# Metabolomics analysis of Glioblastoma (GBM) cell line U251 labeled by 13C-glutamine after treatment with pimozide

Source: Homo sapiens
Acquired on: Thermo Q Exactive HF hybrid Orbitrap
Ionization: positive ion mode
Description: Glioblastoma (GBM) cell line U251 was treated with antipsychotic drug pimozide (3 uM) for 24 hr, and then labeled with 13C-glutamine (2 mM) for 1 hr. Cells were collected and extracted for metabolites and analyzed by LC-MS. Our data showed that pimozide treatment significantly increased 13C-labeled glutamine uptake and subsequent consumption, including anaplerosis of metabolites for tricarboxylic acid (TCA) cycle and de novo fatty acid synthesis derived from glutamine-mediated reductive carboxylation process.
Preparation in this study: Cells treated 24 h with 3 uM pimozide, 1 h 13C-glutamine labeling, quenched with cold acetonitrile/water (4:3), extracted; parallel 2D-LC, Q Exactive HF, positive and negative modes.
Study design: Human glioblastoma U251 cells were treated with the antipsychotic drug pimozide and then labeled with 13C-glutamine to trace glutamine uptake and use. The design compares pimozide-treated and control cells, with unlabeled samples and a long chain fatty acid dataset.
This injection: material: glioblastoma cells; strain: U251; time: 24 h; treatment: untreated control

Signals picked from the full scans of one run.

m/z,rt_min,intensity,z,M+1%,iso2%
500.247,5.82,5.3e5,-,-,-
562.282,5.82,3.9e5,-,-,-
574.283,5.82,2.6e5,-,-,-
454.241,5.82,2.0e5,-,-,-
620.324,5.82,1.8e5,-,-,-
544.274,5.82,1.7e5,-,-,-
273.048,5.82,6.6e5,-,-,-
472.252,5.82,6.0e5,-,-,-
257.074,5.82,4.4e5,-,-,-
502.262,5.82,3.1e5,-,-,-
410.214,5.82,2.3e5,-,-,-
229.154,5.82,1.8e5,-,-,-
333.062,5.82,1.7e5,-,-,-
560.304,5.82,1.4e5,-,-,-
488.247,5.82,7.2e5,1,27,-
74.096,5.82,5.3e5,-,-,-
353.204,5.82,1.8e5,-,-,-
438.210,5.82,1.7e5,-,-,-
130.159,5.83,5.8e5,-,-,-
546.290,5.83,3.9e5,1,14,-
514.263,5.83,1.8e5,-,-,-
576.298,5.83,1.6e5,-,-,-
486.267,5.83,1.8e5,-,-,-
222.112,5.83,4.4e5,-,-,-
237.086,5.83,4.3e5,1,9,-
501.252,5.83,1.6e5,-,-,-
366.211,5.84,1.8e5,-,-,-
181.108,5.84,2.5e5,-,-,-
354.211,5.84,2.2e5,-,-,-
147.121,5.84,5.2e5,-,-,-
61.040,5.84,1.7e5,-,-,-
241.154,5.86,5.6e5,-,-,-
269.136,5.86,1.9e5,-,-,-
385.183,5.86,1.7e5,-,-,-
359.167,5.86,1.4e5,-,-,-
329.156,5.86,3.5e5,-,-,-
287.088,5.86,2.0e5,-,-,-
403.194,5.86,1.9e5,1,23,-
361.125,5.86,1.9e5,-,-,-
341.156,5.86,1.6e5,-,-,-
162.058,5.86,1.5e5,-,-,-
345.151,5.86,3.0e5,1,19,-
285.130,5.86,2.2e5,-,-,-
280.175,5.86,1.6e5,-,-,-
255.120,5.87,1.4e5,-,-,-
299.088,5.87,1.4e5,-,-,-
271.115,5.87,3.4e5,-,-,-
219.079,5.88,2.0e5,-,-,-
364.232,5.88,1.5e5,-,-,-
380.227,5.89,7.6e5,-,-,-
542.316,5.89,2.4e5,1,31,-
506.294,5.89,1.9e5,-,-,-
508.310,5.89,1.5e5,-,-,-
496.273,5.89,1.5e5,-,-,-
351.184,5.90,4.9e5,-,-,-
448.253,5.90,2.2e5,-,-,-
455.266,5.90,2.1e5,-,-,-
233.095,5.90,2.0e5,-,-,-
478.263,5.90,1.9e5,-,-,-
554.313,5.90,1.7e5,-,-,-
526.321,5.90,1.7e5,-,-,-
396.221,5.90,1.4e5,-,-,-
512.306,5.90,4.4e5,1,36,-
178.086,5.90,3.8e5,-,-,-
404.226,5.90,2.4e5,-,-,-
398.237,5.90,1.5e5,-,-,-
203.081,5.90,1.4e5,-,-,-
466.263,5.90,6.9e5,-,-,-
378.211,5.90,1.6e5,-,-,-
584.324,5.90,1.6e5,-,-,-
221.092,5.90,5.1e5,1,17,-
494.295,5.90,3.2e5,-,-,-
318.190,5.90,2.5e5,-,-,-
426.232,5.90,1.7e5,-,-,-
130.065,5.91,6.3e5,-,-,-
80.948,5.91,1.6e5,-,-,-
528.301,5.92,5.1e5,-,-,-
602.336,5.92,2.4e5,-,-,-
467.266,5.92,2.3e5,-,-,-
452.283,5.92,2.0e5,-,-,-
598.341,5.92,1.7e5,-,-,-
246.041,5.92,1.5e5,-,-,-
144.102,5.92,4.2e5,-,-,-
540.300,5.92,4.1e5,-,-,-
154.083,5.92,3.9e5,-,-,-
524.306,5.92,3.7e5,-,-,-
468.279,5.92,3.7e5,-,-,-
267.058,5.92,2.2e5,-,-,-
279.159,5.92,2.1e5,-,-,-
408.221,5.92,2.1e5,-,-,-
422.272,5.92,1.6e5,-,-,-
434.237,5.92,1.5e5,-,-,-
176.065,5.92,2.9e5,-,-,-
510.289,5.92,2.5e5,-,-,-
614.334,5.92,1.9e5,-,-,-
568.331,5.92,2.2e5,-,-,-
586.342,5.93,2.4e5,-,-,-
319.222,5.93,1.5e5,-,-,-
529.303,5.93,1.5e5,-,-,-
412.252,5.93,1.4e5,-,-,-
